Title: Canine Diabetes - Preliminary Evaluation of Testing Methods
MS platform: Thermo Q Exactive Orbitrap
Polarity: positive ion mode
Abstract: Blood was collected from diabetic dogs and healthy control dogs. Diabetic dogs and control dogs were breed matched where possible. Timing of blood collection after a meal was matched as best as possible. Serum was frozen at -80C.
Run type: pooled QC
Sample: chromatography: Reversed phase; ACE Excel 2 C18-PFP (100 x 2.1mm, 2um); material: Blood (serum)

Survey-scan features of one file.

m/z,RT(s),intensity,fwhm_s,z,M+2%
79.018,486,3.8e5,5,-,-
219.109,486,1.7e5,2,-,-
83.517,487,1.7e5,1,-,-
79.018,487,3.3e5,1,-,-
82.022,488,5.5e5,2,-,-
88.076,488,2.8e5,3,-,-
73.532,488,1.1e5,2,-,-
83.517,488,1.8e5,2,-,-
77.999,489,1.2e5,5,-,-
167.033,489,1.1e5,9,-,-
79.018,490,3.3e5,3,-,-
83.517,490,2.1e5,4,-,-
82.022,490,5.1e5,3,-,-
90.507,490,1.9e5,25,-,-
169.086,491,1.5e5,18,-,-
229.096,491,1.2e5,2,-,-
92.522,491,5.2e5,28,-,-
73.532,492,1.2e5,3,-,-
564.358,492,1.3e5,2,1,-
73.532,493,1.2e5,5,-,-
82.022,494,5.3e5,3,-,-
84.064,494,2.5e5,21,-,-
88.076,494,3.0e5,12,-,-
133.031,494,2.0e5,2,1,-
79.018,494,3.4e5,3,-,-
342.084,494,1.7e5,2,-,-
233.125,494,1.3e5,2,-,-
95.044,495,2.1e5,5,-,-
188.127,495,1.1e5,3,-,-
270.115,495,1.7e5,2,1,-
292.097,495,1.5e5,2,1,-
83.517,495,2.1e5,4,-,-
77.998,496,1.5e5,4,-,-
79.018,497,3.2e5,1,-,-
202.144,497,2.7e5,2,-,-
73.532,497,1.5e5,2,-,-
82.022,498,5.3e5,1,-,-
83.517,498,1.9e5,1,-,-
95.044,498,2.0e5,2,-,-
82.022,499,5.1e5,1,-,-
83.517,499,2.3e5,2,-,-
79.018,500,3.4e5,4,-,-
77.998,500,1.4e5,3,-,-
73.532,500,1.2e5,2,-,-
82.022,500,5.7e5,5,-,-
90.009,501,1.1e5,44,-,-
137.132,501,1.9e5,5,-,-
102.008,501,2.6e5,3,-,-
95.044,501,2.5e5,15,-,-
77.998,501,1.3e5,1,-,-
73.532,501,1.3e5,2,-,-
231.112,502,3.1e5,2,1,-
151.111,502,1.2e5,6,-,-
209.114,503,4.5e5,4,1,-
172.133,503,2.4e5,14,-,-
169.122,503,2.2e5,12,1,-
150.127,503,1.2e5,4,-,-
84.064,503,2.3e5,2,-,-
99.014,504,2.5e5,26,-,-
83.517,504,2.0e5,4,-,-
168.109,504,1.5e5,2,2,-
194.115,504,5.1e5,12,-,-
77.998,504,1.4e5,4,-,-
193.973,504,1.5e5,50,-,-
235.093,504,1.3e5,8,-,-
83.517,505,2.2e5,1,-,-
90.507,505,2.0e5,9,-,-
289.117,505,1.9e5,2,1,-
73.532,505,1.3e5,2,-,-
273.166,505,3.6e5,4,1,-
251.185,505,2.5e5,4,1,-
202.519,505,2.6e5,2,2,-
342.084,505,2.0e5,2,1,-
82.022,506,5.5e5,3,-,-
83.517,506,2.3e5,7,-,-
102.006,506,2.6e5,28,-,-
133.031,506,1.6e5,2,-,-
109.101,507,3.7e5,2,1,-
127.111,507,2.5e5,3,-,-
79.018,507,3.0e5,2,-,-
307.110,507,1.1e5,2,-,-
102.008,507,2.5e5,6,-,-
77.998,507,1.4e5,5,-,-
82.022,508,5.6e5,3,-,-
73.532,509,1.2e5,8,-,-
229.140,510,3.1e5,5,1,-
88.076,510,3.0e5,13,-,-
207.158,510,3.3e5,6,-,-
79.018,510,3.4e5,3,-,-
459.255,510,4.3e5,2,1,-
129.509,510,1.4e5,3,-,-
140.010,510,1.2e5,10,-,-
138.514,511,2.7e5,2,-,-
354.096,511,2.1e5,3,-,-
213.018,511,7.9e5,3,1,-
141.532,511,4.1e5,3,-,-
329.042,511,3.6e5,2,1,14
148.039,511,1.8e5,3,-,-
521.104,511,1.1e5,1,-,-
313.070,511,5.8e5,3,1,-
74.023,511,5.3e5,2,-,-
305.028,511,5.0e5,2,1,-
505.133,511,5.0e5,2,1,-
228.990,511,4.8e5,2,1,13
175.013,511,4.8e5,2,2,-
84.064,511,4.3e5,6,-,-
405.081,511,4.1e5,2,1,-
158.526,511,4.0e5,2,2,-
285.521,511,4.0e5,1,-,-
254.044,511,3.9e5,3,1,-
197.509,511,3.4e5,2,2,-
738.223,511,2.6e5,1,1,-
225.038,511,2.3e5,2,-,-
153.018,511,2.2e5,1,-,-
136.531,511,1.9e5,2,-,-
157.061,511,1.9e5,2,-,-
298.034,511,1.8e5,3,-,-
135.042,511,1.8e5,2,-,-
359.075,511,1.8e5,3,-,-
278.060,511,1.6e5,2,-,-
200.016,511,1.5e5,2,-,-
217.521,511,1.4e5,2,-,-
130.024,511,1.3e5,2,-,-
257.007,511,4.2e5,2,-,-
318.048,511,3.4e5,3,1,-
201.050,511,2.6e5,2,-,-
221.998,511,2.3e5,2,-,-
147.018,511,2.0e5,2,-,-
128.028,511,1.4e5,2,-,-
313.552,511,1.2e5,2,2,-
385.218,512,4.7e5,2,1,-
90.507,512,1.8e5,3,-,-
363.236,512,1.6e5,4,1,-
77.999,512,1.2e5,3,-,-
82.022,512,4.9e5,3,-,-
102.006,513,2.6e5,6,-,-
79.018,513,2.8e5,3,-,-
83.517,514,2.1e5,3,-,-
90.507,514,1.8e5,1,-,-
168.565,514,1.2e5,3,-,-
82.537,514,4.0e5,27,-,-
79.018,514,2.7e5,2,-,-
148.052,514,5.3e5,3,-,-
95.044,514,2.2e5,1,-,-
175.096,514,1.3e5,3,-,-
146.499,515,1.2e5,9,-,-
90.507,516,1.9e5,3,-,-
88.076,517,3.0e5,5,-,-
73.532,517,1.2e5,3,-,-
82.022,517,5.8e5,5,-,-
77.998,517,1.4e5,6,-,-
99.014,518,2.4e5,10,-,-
79.018,518,2.9e5,3,-,-
102.007,518,2.7e5,5,-,-
90.507,518,2.2e5,2,-,-
267.156,518,1.1e5,2,-,-
73.532,518,1.2e5,2,-,-
363.236,519,2.9e5,2,1,-
221.608,519,1.5e5,2,2,-
95.044,519,2.6e5,6,-,-
79.018,520,2.9e5,2,-,-
83.517,520,2.2e5,6,-,-
90.507,520,2.0e5,2,-,-
112.520,520,1.1e5,18,-,-
83.517,521,2.3e5,1,-,-
212.118,521,2.9e5,3,1,-
212.140,521,3.0e5,2,-,-
164.558,521,2.5e5,2,2,-
139.052,521,5.8e5,2,-,-
92.522,521,4.7e5,11,-,-
77.998,521,1.3e5,4,-,-
230.091,521,1.3e5,2,-,-
79.018,522,3.3e5,3,-,-
83.517,522,2.1e5,1,-,-
102.006,522,2.8e5,3,-,-
221.609,523,4.0e5,3,2,-
90.507,523,2.2e5,2,-,-
363.237,523,7.2e5,3,1,5
201.096,523,1.6e5,2,-,-
385.219,523,1.1e5,2,1,-
77.999,523,1.5e5,3,-,-
88.076,523,2.9e5,7,-,-
90.507,523,2.0e5,1,-,-
82.022,524,5.9e5,2,-,-
83.517,524,2.2e5,2,-,-
79.018,524,2.9e5,2,-,-
73.532,525,1.2e5,1,-,-
82.022,525,5.7e5,1,-,-
83.517,525,2.5e5,2,-,-
331.108,526,1.5e5,2,-,-
309.126,526,1.2e5,2,-,-
97.991,526,4.9e5,292,-,-
130.562,526,2.3e5,3,-,-
130.086,526,1.8e5,5,-,-
155.504,526,1.1e5,55,-,-
89.060,526,3.7e5,2,-,-
142.122,526,2.3e5,3,-,-
121.557,526,2.0e5,3,-,-
186.018,526,1.7e5,140,-,-
247.084,526,1.3e5,3,-,-
281.149,527,4.7e5,2,1,-
208.190,527,3.3e5,4,1,-
142.572,527,1.4e5,3,-,-
167.106,527,1.2e5,57,-,-
95.044,527,2.3e5,8,-,-
73.532,527,1.3e5,2,-,-
102.007,527,2.9e5,10,-,-
79.018,527,2.9e5,3,-,-
83.517,527,1.9e5,1,-,-
140.054,528,1.7e5,13,-,-
82.022,528,6.4e5,6,-,-
82.019,528,1.1e5,5,-,-
90.507,529,2.1e5,1,-,-
88.076,529,2.6e5,2,-,-
90.507,530,1.9e5,1,-,-
197.115,530,1.3e5,5,-,-
88.076,531,2.8e5,1,-,-
79.018,531,2.7e5,1,-,-
77.998,531,1.2e5,3,-,-
90.507,531,2.1e5,1,-,-
171.005,531,1.5e5,140,-,-
73.532,531,1.4e5,2,-,-
83.517,532,2.3e5,7,-,-
73.532,532,1.3e5,2,-,-
92.522,533,4.2e5,14,-,-
88.076,533,3.0e5,3,-,-
179.063,533,2.0e5,3,-,-
79.018,533,2.6e5,2,-,-
95.044,533,2.3e5,5,-,-
245.138,533,2.5e5,2,1,-
171.564,533,1.3e5,2,2,-
77.998,534,1.5e5,3,-,-
82.022,534,6.0e5,3,-,-
90.507,534,2.5e5,4,-,-
73.532,534,1.2e5,1,-,-
217.106,535,4.7e5,3,1,-
234.133,535,1.4e5,3,-,-
77.998,535,1.5e5,2,-,-
221.609,536,1.0e5,3,-,-
88.076,536,2.8e5,4,-,-
95.044,536,2.8e5,2,-,-
363.236,536,2.0e5,3,1,-
84.064,536,2.7e5,1,-,-
201.096,536,1.2e5,2,2,-
213.184,536,1.4e5,2,1,-
253.177,537,2.5e5,2,1,-
195.174,537,1.2e5,2,-,-
177.163,537,1.1e5,2,-,-
326.253,537,1.1e5,4,-,-
309.226,537,2.8e5,4,1,-
331.208,537,2.8e5,4,1,-
365.120,537,2.1e5,2,1,-
83.517,538,2.1e5,1,-,-
129.127,538,1.7e5,7,-,-
185.023,538,4.9e5,140,-,-
163.045,539,1.1e5,121,-,-
95.044,539,2.5e5,3,-,-
82.022,539,5.9e5,3,-,-
90.507,540,2.2e5,3,-,-
363.236,540,2.6e5,4,1,-
102.006,540,2.8e5,1,-,-
95.044,540,2.5e5,4,-,-
201.095,540,1.2e5,3,-,-
153.054,540,2.3e5,11,-,-
82.022,541,6.3e5,2,-,-
221.609,541,4.4e5,2,2,-
102.061,541,3.1e5,26,-,-
79.018,541,2.4e5,3,-,-
83.517,541,2.1e5,3,-,-
73.532,541,1.2e5,1,-,-
207.159,542,4.6e5,2,1,-
229.141,542,3.3e5,3,-,-
224.185,542,2.5e5,2,1,-
82.022,542,6.0e5,1,-,-
99.014,542,2.7e5,39,-,-
345.226,543,3.6e5,2,1,-
74.060,543,3.4e5,107,-,-
90.507,543,2.2e5,3,-,-
102.007,543,3.0e5,5,-,-
380.263,543,1.7e5,2,1,-
83.517,544,2.1e5,1,-,-
88.076,544,2.8e5,5,-,-
79.018,544,2.3e5,3,-,-
82.022,544,6.4e5,2,-,-
73.028,544,1.3e5,3,-,-
177.127,544,1.1e5,3,-,-
133.031,544,4.2e5,3,1,-
91.504,545,1.1e5,5,-,-
90.507,545,2.2e5,1,-,-
363.236,546,1.9e5,2,1,-
83.517,546,2.2e5,3,-,-
91.524,546,1.4e5,34,-,-
154.990,546,5.2e5,283,-,-
79.018,546,2.4e5,4,-,-
139.018,547,8.4e5,271,-,-
82.022,547,6.2e5,1,-,-
90.507,547,2.5e5,3,-,-
88.076,547,2.9e5,4,-,-
73.532,547,1.5e5,3,-,-
102.007,547,3.1e5,3,-,-
95.044,547,2.2e5,1,-,-
82.537,547,3.6e5,13,-,-
106.029,547,2.1e5,142,-,-
77.998,547,1.4e5,17,-,-
82.022,547,5.9e5,1,-,-
95.044,548,2.5e5,1,-,-
90.009,548,1.1e5,21,-,-
82.022,548,6.8e5,1,-,-
95.044,549,2.8e5,4,-,-
88.076,549,2.8e5,2,-,-
82.022,550,6.4e5,1,-,-
102.006,550,3.0e5,5,-,-
223.130,550,1.3e5,4,-,-
183.138,550,1.3e5,13,-,-
82.019,550,1.2e5,2,-,-
177.127,550,2.4e5,3,-,-
83.517,551,2.5e5,3,-,-
277.053,551,3.6e5,2,1,-
90.507,552,2.4e5,1,-,-
91.504,552,1.1e5,1,-,-
199.131,552,1.5e5,4,-,-
177.148,552,1.0e5,3,-,-
90.507,553,2.6e5,2,-,-
95.044,553,2.7e5,4,-,-
82.022,553,5.8e5,1,-,-
175.573,553,3.4e5,2,2,-
91.504,553,1.1e5,2,-,-
171.101,554,5.8e5,3,1,-
189.112,554,3.6e5,2,1,-
268.085,554,1.1e5,2,-,-
269.135,554,1.1e5,8,-,-
79.018,554,2.3e5,3,-,-
102.006,554,3.1e5,4,-,-
83.517,554,2.2e5,1,-,-
88.076,555,2.9e5,7,-,-
73.532,555,1.3e5,1,-,-
88.509,555,1.1e5,9,-,-
82.022,555,6.1e5,3,-,-
90.507,555,2.6e5,4,-,-
77.998,556,1.3e5,3,-,-
73.532,556,1.4e5,1,-,-
79.018,557,2.5e5,2,-,-
82.022,557,6.3e5,3,-,-
83.517,557,2.4e5,3,-,-
83.517,559,2.2e5,1,-,-
82.537,559,3.5e5,10,-,-
88.076,559,2.7e5,3,-,-
79.018,559,2.6e5,2,-,-
73.532,559,1.6e5,3,-,-
183.078,560,7.6e5,2,1,-
90.507,560,3.0e5,3,-,-
77.998,560,1.3e5,4,-,-
102.005,560,2.4e5,2,-,-
73.532,560,1.3e5,2,-,-
88.076,561,2.7e5,1,-,-
90.008,561,1.1e5,9,-,-
91.504,561,1.3e5,5,-,-
208.154,561,9.0e5,3,1,-
82.537,561,3.3e5,3,-,-
156.067,561,3.3e5,3,2,-
83.517,561,2.4e5,6,-,-
73.065,561,2.2e5,3,-,-
236.185,561,2.1e5,4,1,-
82.022,561,6.1e5,4,-,-
131.106,561,4.9e5,4,1,-
102.061,561,3.2e5,5,-,-
170.046,561,2.9e5,2,2,-
90.507,561,2.7e5,4,-,-
159.065,561,1.5e5,3,-,-
88.076,562,3.0e5,6,-,-
149.533,562,1.4e5,3,-,-
103.532,562,1.2e5,34,-,-
84.064,562,3.6e5,27,1,-
79.018,562,2.3e5,3,-,-
102.006,563,3.1e5,4,-,-
201.112,563,1.1e5,4,-,-
73.532,563,1.4e5,2,-,-
77.998,564,1.3e5,7,-,-
251.161,564,2.7e5,2,1,-
79.018,564,2.4e5,2,-,-
211.169,564,1.4e5,2,1,-
91.504,564,1.1e5,1,-,-
91.504,565,1.2e5,2,-,-
82.022,566,6.0e5,3,-,-
91.504,567,1.3e5,3,-,-
88.509,567,1.1e5,9,-,-
88.076,567,2.9e5,2,-,-
384.294,567,1.6e5,5,1,-
102.060,568,2.7e5,1,-,-
389.250,568,1.6e5,4,1,-
155.059,568,1.3e5,5,-,-
345.226,568,4.3e5,2,1,-
73.532,568,1.3e5,1,-,-
367.268,568,1.0e5,5,-,-
82.022,568,6.2e5,3,-,-
83.517,568,2.4e5,4,-,-
212.603,568,2.2e5,4,-,-
111.537,568,5.1e5,228,-,-
92.522,568,4.1e5,89,-,-
102.007,569,3.3e5,10,-,-
